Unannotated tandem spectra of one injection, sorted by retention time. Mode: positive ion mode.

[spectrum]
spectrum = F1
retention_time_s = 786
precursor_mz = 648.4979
M/Z	Intensity (%)
630.4871	100.0
648.4966	83.3
349.1670	72.6
615.4689	50.0
631.4943	43.8
364.1903	32.8
616.4666	26.9
646.5201	25.8
350.1708	24.0
336.1610	23.4
362.1744	22.9
404.2194	17.0
632.4846	15.9
202.1216	15.6
348.1582	15.2
352.1858	13.4
633.4743	12.8
351.1811	10.7
335.1519	10.5
376.1887	10.1
405.2325	9.5
248.1278	7.5
617.4645	7.3
321.1354	6.9
586.4304	6.9
614.4626	6.7
571.4284	6.6
305.1406	6.3
338.1788	6.1
358.2415	5.8
291.1313	5.6
365.1901	5.6
320.1285	5.5
363.1798	5.5
579.5161	5.5
326.2768	5.5

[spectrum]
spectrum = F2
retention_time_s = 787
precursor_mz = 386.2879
M/Z	Intensity (%)
386.2883	100.0
176.0515	8.1
109.0625	4.7
338.3420	4.7
97.0670	3.7
130.0617	3.5
163.0401	3.1
219.1432	2.5
248.2715	2.3
327.1993	2.2
83.0513	2.0
116.9919	1.9
307.2611	1.9
214.0342	1.8
240.2295	1.8
83.0876	1.7
232.1132	1.7
148.0217	1.6
177.1255	1.6
193.1196	1.6
341.1903	1.6
169.0745	1.5
184.1127	1.5
156.0791	1.4
163.0767	1.4
163.1530	1.4
177.0567	1.4
340.2661	1.4
158.9925	1.3
209.1240	1.3
213.1609	1.3
154.9976	1.2
255.1134	1.2
205.0877	1.1
200.1461	1.0

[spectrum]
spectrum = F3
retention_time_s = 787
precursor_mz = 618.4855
M/Z	Intensity (%)
618.4855	100.0
602.4573	14.4
616.4742	10.6
202.1232	8.7
615.4324	7.5
604.4702	7.1
352.1977	5.0
416.3690	4.5
137.0589	4.2
309.1311	4.1
336.1626	4.1
163.1001	4.0
600.4324	3.8
353.2018	3.6
296.1755	3.5
151.0755	3.4
323.2087	3.4
217.1427	3.3
615.4899	3.0
616.4130	2.9
255.2025	2.9
512.1724	2.8
615.6201	2.7
570.2307	2.7
119.0891	2.6
320.1683	2.5
603.4734	2.5
310.1382	2.4
324.1349	2.4
276.1422	2.4
601.4459	2.4
140.8142	2.3
167.1114	2.3
121.0302	2.2
122.1025	2.2
188.1523	2.2

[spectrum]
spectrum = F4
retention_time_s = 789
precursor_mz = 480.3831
M/Z	Intensity (%)
218.1534	100.0
480.3838	22.0
202.1219	13.1
219.1541	11.0
174.0928	8.9
203.1272	3.4
190.1219	3.3

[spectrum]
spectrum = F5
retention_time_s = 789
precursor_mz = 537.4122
M/Z	Intensity (%)
537.4131	100.0
282.2778	13.6
518.4877	5.5
262.2518	4.7
299.3004	4.6
330.2560	2.8
535.2780	2.8
535.5931	2.5
270.2879	2.3
312.2491	2.3
448.8425	2.2
519.5117	2.2
264.2647	2.2
257.2716	2.1
535.6620	2.1
300.2630	2.0
165.0941	1.9
509.8725	1.9
534.4883	1.9
316.2492	1.8
493.5016	1.8
265.1029	1.7
200.0198	1.7
472.3590	1.6
95.0819	1.6
176.1031	1.6
282.1053	1.6
519.5495	1.6
148.1112	1.5
153.0539	1.5
177.1622	1.5
183.0968	1.5
295.1895	1.5
298.2396	1.5
395.8469	1.5
505.4405	1.5

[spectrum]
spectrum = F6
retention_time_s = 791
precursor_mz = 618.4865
M/Z	Intensity (%)
618.4861	100.0
615.4195	12.1
602.4581	9.9
603.4575	7.7
352.1942	6.9
616.4703	5.7
324.1628	5.4
202.1239	5.4
604.4664	4.8
574.4249	4.5
589.4372	4.1
615.5309	4.0
616.4177	3.6
575.4268	2.9
174.0886	2.8
587.4160	2.8
308.1301	2.7
157.1218	2.6
296.1210	2.6
295.1206	2.5
335.1630	2.5
599.5040	2.4
614.9298	2.4
217.1378	2.4
615.4692	2.4
122.1004	2.3
322.1452	2.3
292.1360	2.2
320.1662	2.2
616.5344	2.2
185.9543	2.1
151.0741	2.0
323.1505	1.9
571.5044	1.9
310.1459	1.9
404.2186	1.9

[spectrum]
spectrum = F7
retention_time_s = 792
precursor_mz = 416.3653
M/Z	Intensity (%)
416.3655	100.0
151.0748	55.7
191.1049	20.5
150.0677	17.9
152.0786	8.6
205.1207	4.9
135.0813	4.8
123.0792	4.5
149.1329	3.0
219.1360	2.8
119.0816	2.3
112.0849	2.1
401.3386	2.1
177.0894	1.8
173.0710	1.8
391.1903	1.8
111.1147	1.7
162.0710	1.7
195.1406	1.7
297.1519	1.7
414.3705	1.7

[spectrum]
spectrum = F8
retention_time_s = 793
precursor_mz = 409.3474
M/Z	Intensity (%)
409.3445	100.0
407.2690	6.6
341.2201	6.2
134.1037	6.1
161.0931	5.7
237.0890	5.7
141.1589	5.6
245.2298	5.4
407.2111	5.2
123.0380	5.1
311.2359	5.1
97.1032	4.9
83.0885	4.7
215.1885	4.6
268.0601	4.6
385.3196	4.6
159.0840	4.4
356.8103	4.4
95.0849	4.2
155.1440	4.2
164.0530	4.2
271.2052	4.2
391.2408	4.2
389.2185	4.1
407.3933	4.1
100.0757	3.9
185.1245	3.9
277.1744	3.9
376.2693	3.9
107.0684	3.7
158.1103	3.7
225.1672	3.7
283.2487	3.7
215.1187	3.5
316.1642	3.5
406.4468	3.5

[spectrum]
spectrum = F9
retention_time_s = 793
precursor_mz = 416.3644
M/Z	Intensity (%)
416.3649	100.0
151.0761	73.2
150.0672	23.6
191.1062	17.5
152.0777	8.1
192.1111	6.4
122.0724	4.8
123.0819	4.5
163.0748	4.3
149.0989	3.9
205.1236	3.0
177.0918	2.9
95.0840	2.7
85.1013	2.6
373.3111	2.6
137.0591	2.5
203.1799	2.5
260.2601	2.5
135.0800	2.3
414.3664	2.3

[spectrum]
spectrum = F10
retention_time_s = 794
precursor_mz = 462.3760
M/Z	Intensity (%)
462.3752	100.0
266.1543	46.8
251.1266	43.8
223.1333	21.9
264.1410	20.6
459.3384	8.4
460.3424	8.2
252.1285	6.5
222.1265	5.8
460.4014	5.6
267.1549	5.2
225.2209	4.7
459.3793	4.7
224.1431	4.6
248.1405	4.6
207.1012	4.3
460.3100	4.2
123.1302	4.0
156.0349	3.9
162.0228	3.8
418.3052	3.8
208.1134	3.5
260.3167	3.3
260.1971	3.2
420.3549	3.2
239.1490	3.1
253.1396	3.1
419.3569	3.1
427.4403	3.1
319.3157	3.0
443.4657	3.0
238.1167	2.9
256.0860	2.9
83.0826	2.8
221.1181	2.8
224.9412	2.8

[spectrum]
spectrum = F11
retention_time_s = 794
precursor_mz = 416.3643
M/Z	Intensity (%)
416.3647	100.0
151.0755	84.4
191.1069	17.8
150.0671	14.7
152.0813	10.8
164.0801	8.9
192.1075	4.4
397.3904	4.1
123.0829	4.0
373.3185	3.3
414.3365	3.1
137.0611	2.8
149.1020	2.7

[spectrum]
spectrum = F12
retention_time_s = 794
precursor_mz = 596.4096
M/Z	Intensity (%)
596.4098	100.0
204.1008	77.0
512.3174	34.4
323.1527	26.1
348.1601	25.0
513.3143	18.9
322.1449	15.4
205.1008	9.1
188.1073	8.5
310.3092	7.8
334.1418	7.6
324.1531	7.3
173.0818	7.1
458.2682	6.9
378.2037	6.8
362.1806	5.9
594.4824	5.7
349.1650	5.1
321.1339	5.0
445.2588	5.0
444.2544	4.7
187.1041	4.5
593.5932	4.5
174.0966	4.4
377.1911	4.4
593.4724	4.4
189.0749	4.3
376.1892	4.3
311.3139	4.1
335.1474	3.9
446.2622	3.9
391.2151	3.8
336.1497	3.5
135.0822	3.3
189.1262	3.3
363.1800	3.3

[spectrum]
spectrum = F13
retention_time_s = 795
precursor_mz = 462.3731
M/Z	Intensity (%)
251.1302	100.0
462.3697	85.4
266.1520	72.4
223.1332	23.3
264.1368	22.1
459.3459	19.7
252.1298	14.5
267.1570	10.1
225.0447	9.3
165.0909	8.3
285.1769	7.5
460.3440	7.5
430.3422	6.8
251.0779	6.7
134.0921	6.5
350.2080	6.5
246.9220	6.2
196.1246	5.9
196.1561	5.5
135.0745	5.4
139.1576	5.4
309.8873	5.4
349.2788	5.2
426.3608	5.2
248.1474	5.0
222.1276	4.9
273.2596	4.9
451.8003	4.9
205.1227	4.7
227.0509	4.7
207.1815	4.6
253.1357	4.6
292.1658	4.6
393.3029	4.6
116.9936	4.4
111.1101	4.2

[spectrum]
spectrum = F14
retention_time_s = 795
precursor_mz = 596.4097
M/Z	Intensity (%)
596.4100	100.0
204.1017	40.5
512.3133	17.8
323.1491	11.8
348.1600	8.2
322.1458	7.0
334.1436	6.6
205.1070	5.9
513.3203	5.8
444.2527	4.6
445.2593	4.3
173.0834	3.6
378.2066	3.3
376.1886	3.3
362.1741	3.2
324.1561	3.0
390.2054	2.8
349.1636	2.1
174.0920	2.1
593.4875	2.0
593.5998	1.9
188.1106	1.8
189.0793	1.8
377.1985	1.8
135.0801	1.6
310.3093	1.6
135.1148	1.6
321.1388	1.5
363.1806	1.5
594.5011	1.5
186.0923	1.4
446.2641	1.3
327.3340	1.3
161.1341	1.3
594.5917	1.2

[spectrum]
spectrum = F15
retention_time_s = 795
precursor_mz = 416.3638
M/Z	Intensity (%)
151.0751	100.0
416.3615	91.6
191.1041	20.5
152.0805	11.0
150.0696	10.8
177.0922	8.8
123.0800	5.1
164.0818	4.4
205.1223	3.8
192.1098	3.4

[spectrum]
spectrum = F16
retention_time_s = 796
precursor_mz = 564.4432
M/Z	Intensity (%)
564.4401	100.0
562.4453	30.3
202.1220	25.7
548.4079	20.0
264.2690	15.2
520.3770	13.3
282.2780	10.4
561.3229	6.9
310.3097	6.6
549.4108	6.4
535.3982	5.6
562.3392	5.6
521.3828	4.9
561.3669	4.7
547.5082	4.2
265.2702	4.1
252.2715	4.0
504.3842	3.9
312.1596	3.5
544.5072	3.5
550.4974	3.5
299.3055	3.3
561.5184	3.3
188.1069	3.2
284.1412	3.2
296.1298	3.2
97.1029	3.1
537.4082	3.1
550.5341	3.1
121.1036	3.1
216.1354	3.1
536.4042	3.0
149.0062	2.9
262.2507	2.9
318.2048	2.9
550.4189	2.9

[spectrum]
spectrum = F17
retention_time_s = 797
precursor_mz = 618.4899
M/Z	Intensity (%)
618.4885	100.0
616.4811	17.6
352.1877	12.6
600.4316	12.6
571.5097	9.3
601.4377	9.0
601.5089	7.0
615.5111	6.8
202.1223	6.2
616.5300	6.1
137.1337	5.9
121.1060	5.8
323.1506	4.3
322.1422	4.2
348.1628	4.2
603.4577	4.1
95.0863	4.1
336.1579	4.1
337.2744	3.9
321.2858	3.7
602.4490	3.7
135.1152	3.6
157.0983	3.4
320.1286	3.4
604.4731	3.3
296.1247	3.2
217.1395	3.2
145.1000	3.1
207.2118	3.0
417.3522	3.0
307.1516	3.0
357.3320	3.0
305.1300	2.9
601.3904	2.9
334.1955	2.8
379.3315	2.8

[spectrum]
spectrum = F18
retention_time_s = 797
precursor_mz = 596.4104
M/Z	Intensity (%)
596.4097	100.0
204.1017	60.4
512.3156	23.7
323.1496	15.8
348.1586	15.6
322.1430	12.8
513.3197	10.2
334.1417	9.0
205.1051	8.0
445.2596	5.9
173.0847	5.2
362.1759	4.9
378.2079	4.1
324.1553	4.0
376.1900	3.8
310.3097	3.8
188.1061	3.7
349.1620	3.7
444.2507	3.2
189.0810	3.0
593.4849	2.9
377.1996	2.9
186.0919	2.6
187.1008	2.6
109.1013	2.6
335.1495	2.5
390.2093	2.5
514.3199	2.3
321.1371	2.0
360.1982	2.0
191.1075	2.0
95.0862	1.8

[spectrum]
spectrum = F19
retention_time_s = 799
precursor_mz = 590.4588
M/Z	Intensity (%)
590.4562	100.0
574.4226	18.0
202.1221	8.8
217.1462	5.0
310.3100	4.8
575.4321	4.2
546.3898	3.3
547.3957	3.0
188.1081	2.3
327.3387	2.3
576.4398	2.2
527.4720	2.1
137.0597	2.0
587.5493	1.9
561.4144	1.8
573.5145	1.8
292.2625	1.7
588.5422	1.7
588.5059	1.5
171.1077	1.5
571.4957	1.5
336.1602	1.4
310.1419	1.4
530.3781	1.4
203.1237	1.4
560.4116	1.3
308.1278	1.3
435.2740	1.3
543.4724	1.3
138.1352	1.2
87.0428	1.2
548.4005	1.2
562.4167	1.1
570.5014	1.1
268.0954	1.1
588.4280	1.1

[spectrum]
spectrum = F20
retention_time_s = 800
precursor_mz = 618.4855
M/Z	Intensity (%)
618.4874	100.0
616.4718	54.3
600.4401	16.7
202.1225	11.5
601.4495	10.2
602.4569	9.2
334.1448	6.7
335.1456	6.2
337.1601	6.0
336.1566	5.8
574.4258	5.7
603.4196	5.0
604.4741	4.7
585.4233	4.7
362.1598	4.2
615.5778	4.2
296.1322	4.1
616.5734	4.1
571.5056	4.0
324.1583	3.9
447.2741	3.9
352.1896	3.8
320.1581	3.7
586.4194	3.6
336.3222	3.5
530.3554	3.3
600.3842	3.2
186.0784	3.1
147.1154	3.0
605.4752	3.0
341.2078	2.8
308.1230	2.7
310.1483	2.6
488.3226	2.6
81.0674	2.6
321.1334	2.6

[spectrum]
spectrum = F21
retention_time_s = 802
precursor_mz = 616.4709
M/Z	Intensity (%)
616.4738	100.0
337.1659	12.4
600.4383	9.2
336.1583	9.1
362.1806	7.8
602.4547	7.5
530.3707	7.1
149.0953	6.8
202.1215	6.3
189.1284	6.2
614.5046	6.0
204.1003	5.3
186.0927	5.1
376.1939	4.9
460.2842	4.6
586.4250	4.1
173.0823	3.9
516.3476	3.8
613.5073	3.6
324.1530	3.5
348.1580	3.4
517.3439	3.4
461.2905	3.2
174.0939	3.2
614.4138	3.1
216.1354	2.9
488.3104	2.9
310.1420	2.8
188.1103	2.7
558.4244	2.7
575.4310	2.4
603.4528	2.4
613.4611	2.4
201.1186	2.3
305.2440	2.3
363.1783	2.3

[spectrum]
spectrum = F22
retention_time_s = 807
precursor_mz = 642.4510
M/Z	Intensity (%)
624.4441	100.0
642.4490	88.2
625.4437	47.0
248.1289	24.5
202.1218	16.7
351.1794	13.9
376.1884	10.6
640.9142	8.9
639.5244	8.6
626.4520	8.3
350.1770	7.9
540.3539	7.6
640.5227	7.2
362.1677	7.0
364.1879	6.9
220.1345	6.2
391.2105	6.0
190.0864	5.6
390.2112	5.3
215.1287	5.0
640.4105	4.8
418.2354	4.7
174.0882	4.7
639.5947	4.7
404.2212	4.5
213.9265	4.2
135.0802	4.0
639.4730	3.8
349.1632	3.7
206.0818	3.7
231.1327	3.7
204.1016	3.4
231.9399	3.4
147.1168	3.3
365.1862	3.3
598.4001	3.3

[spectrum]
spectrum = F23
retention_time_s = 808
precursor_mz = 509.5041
M/Z	Intensity (%)
282.2786	100.0
509.5034	94.7
254.2483	93.9
283.2843	32.2
310.3076	29.6
255.2502	25.7
299.3026	24.3
142.9406	19.4
183.2115	19.0
271.2722	17.0
226.2157	16.0
82.9890	15.4
281.2949	14.1
253.2622	13.9
272.2759	13.5
265.1978	9.7
250.2512	9.3
507.5497	8.5
507.2454	7.4
507.4822	7.3
85.1018	6.9
507.3393	6.5
111.1170	5.8
256.2617	5.7
99.1151	5.5
447.3902	5.0
285.1894	4.9
506.4519	4.7
506.5022	4.4
255.1561	4.3
257.2519	4.3
477.2155	4.3
96.0897	4.0
113.1295	3.8
123.1182	3.8
162.0992	3.8

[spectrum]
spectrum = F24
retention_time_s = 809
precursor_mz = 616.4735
M/Z	Intensity (%)
616.4730	100.0
216.1378	6.8
149.0965	6.3
204.1014	5.6
337.1654	5.3
217.1454	5.0
362.1740	3.8
336.1587	3.0
201.1156	2.9
390.2040	2.6
530.3585	2.3
348.1613	2.3
488.3169	2.2
405.2312	2.0
613.5036	2.0
460.2847	1.9
338.1736	1.8
418.2391	1.7
602.4555	1.6
586.4240	1.6
188.1087	1.3
202.1205	1.3
600.4406	1.3
335.1508	1.3
544.3802	1.3
531.3611	1.3
446.2717	1.2
205.1038	1.2
558.3978	1.2
601.4541	1.1
186.0913	1.1
174.0947	1.1
475.3067	1.0
187.1011	1.0
461.2919	1.0
173.0849	1.0

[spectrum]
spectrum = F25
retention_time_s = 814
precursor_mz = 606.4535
M/Z	Intensity (%)
606.4515	100.0
563.4319	24.5
578.4541	23.5
204.1015	20.7
165.0918	16.7
268.0973	13.9
564.4354	10.5
603.4092	10.5
526.3226	9.7
604.4497	7.5
562.4297	7.4
296.1300	6.6
240.1002	6.5
561.4340	6.4
604.4911	6.2
123.0460	6.0
181.1241	5.9
282.1111	5.9
150.0937	5.7
268.1278	5.6
579.4605	5.4
337.1572	5.1
283.1215	4.9
429.3627	4.4
187.1003	4.0
588.4346	4.0
352.1922	3.8
385.2440	3.7
546.3844	3.7
135.1172	3.5
185.0966	3.4
202.0981	3.4
189.0541	3.3
266.1284	3.2
366.2657	3.2
266.1833	3.1

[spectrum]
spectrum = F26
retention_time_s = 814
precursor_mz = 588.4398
M/Z	Intensity (%)
588.4391	100.0
308.1266	13.6
307.1192	10.1
502.3257	9.2
309.1319	7.8
576.4455	5.9
530.3610	5.8
574.4221	5.7
432.2541	5.7
292.1323	5.6
531.3627	5.5
558.3929	5.4
279.1232	5.0
362.1715	5.0
310.3100	5.0
294.1087	4.4
334.1408	4.1
295.1264	3.9
488.3096	3.9
177.0541	3.8
264.1074	3.7
280.1308	3.5
376.1842	3.5
278.1181	3.4
293.1089	3.3
575.4349	3.2
517.3337	3.1
503.3336	3.0
320.1263	3.0
577.4425	3.0
310.1506	2.9
309.3275	2.8
336.3180	2.6
334.1866	2.6
585.4821	2.6
306.1082	2.6

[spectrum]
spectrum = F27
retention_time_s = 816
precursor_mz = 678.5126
M/Z	Intensity (%)
537.4908	100.0
538.4922	36.2
678.5090	23.5
268.2603	10.0
282.2789	7.8
117.0883	5.5
238.2547	5.3
239.2383	5.0
125.0948	4.8
255.2282	4.1
109.0992	4.0
676.5009	3.9
151.0777	3.9
313.2762	3.9
675.5378	3.9
512.2693	3.6
676.5708	3.6
663.4503	3.5
87.0444	3.4
394.2937	3.4
662.5988	3.4
664.4617	3.3
111.1216	3.2
303.2236	3.2
383.1499	3.2
523.4370	3.2
539.4810	3.2
640.0115	3.2
391.1644	3.1
447.2990	3.1

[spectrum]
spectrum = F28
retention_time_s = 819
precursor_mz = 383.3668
M/Z	Intensity (%)
383.3641	100.0
161.1317	23.1
147.1169	22.1
175.1513	17.0
338.3387	14.3
135.1178	14.1
381.1851	10.2
261.2669	8.8
361.2455	8.2
255.1353	7.2
141.1643	6.8
330.2181	6.8
157.8668	6.5
187.1448	6.1
244.0403	5.7
324.3200	5.5
381.3534	5.5
244.2226	5.3
309.1692	5.3
165.1647	5.1
194.1566	5.1
339.3302	4.9
237.1159	4.7
266.2566	4.7
220.1201	4.5
243.0235	4.5
365.2106	4.5
173.1125	4.3
177.1672	4.3
179.1785	4.3
196.2169	4.3
239.2367	4.3
249.1116	4.3
325.1775	4.3
302.8257	4.1
322.1882	4.1

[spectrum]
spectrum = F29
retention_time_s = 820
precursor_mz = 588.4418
M/Z	Intensity (%)
588.4376	100.0
308.1268	23.6
576.4335	15.8
279.1259	10.0
310.3011	9.5
573.4088	9.2
585.4918	9.0
309.1317	8.8
460.2787	8.6
307.1233	8.1
577.4445	8.0
294.1173	6.5
503.3308	6.4
448.2816	5.8
586.4225	5.4
488.3113	5.3
163.1497	5.2
556.4184	4.9
363.1722	4.7
98.1077	4.6
135.1162	4.5
548.4083	4.5
202.1248	4.4
569.4836	4.4
544.4817	4.2
292.1311	4.1
321.1450	4.0
209.1552	3.9
302.2608	3.8
539.4681	3.8
245.2220	3.7
585.5486	3.7
364.1868	3.6
433.2527	3.6
570.5135	3.6
278.0658	3.6

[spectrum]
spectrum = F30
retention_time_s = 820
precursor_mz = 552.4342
M/Z	Intensity (%)
552.4349	100.0
460.3679	42.8
511.2833	31.5
159.1156	27.6
142.9390	22.8
111.1170	18.0
550.6227	16.6
123.1153	15.9
251.1774	15.9
155.0843	15.4
195.1188	15.4
157.0984	15.1
97.1048	14.7
237.1631	14.4
109.0999	13.7
250.2497	13.7
145.1065	13.2
224.1551	13.0
223.1482	11.5
505.4956	10.6
549.3689	10.6
537.9846	10.3
111.0842	10.1
173.1346	10.1
350.2516	10.1
285.3005	9.9
127.8449	9.4
165.0927	9.4
369.3718	9.4
534.5323	9.4
549.5146	9.1
550.4618	9.1
160.1203	8.7
125.0966	8.4
312.3767	8.4
133.1040	8.2

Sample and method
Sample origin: Mus musculus
MS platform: Bruker impact HD (Q-TOF)
Preparation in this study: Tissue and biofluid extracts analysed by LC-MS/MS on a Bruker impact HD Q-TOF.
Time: embryonic day 17.5
Title: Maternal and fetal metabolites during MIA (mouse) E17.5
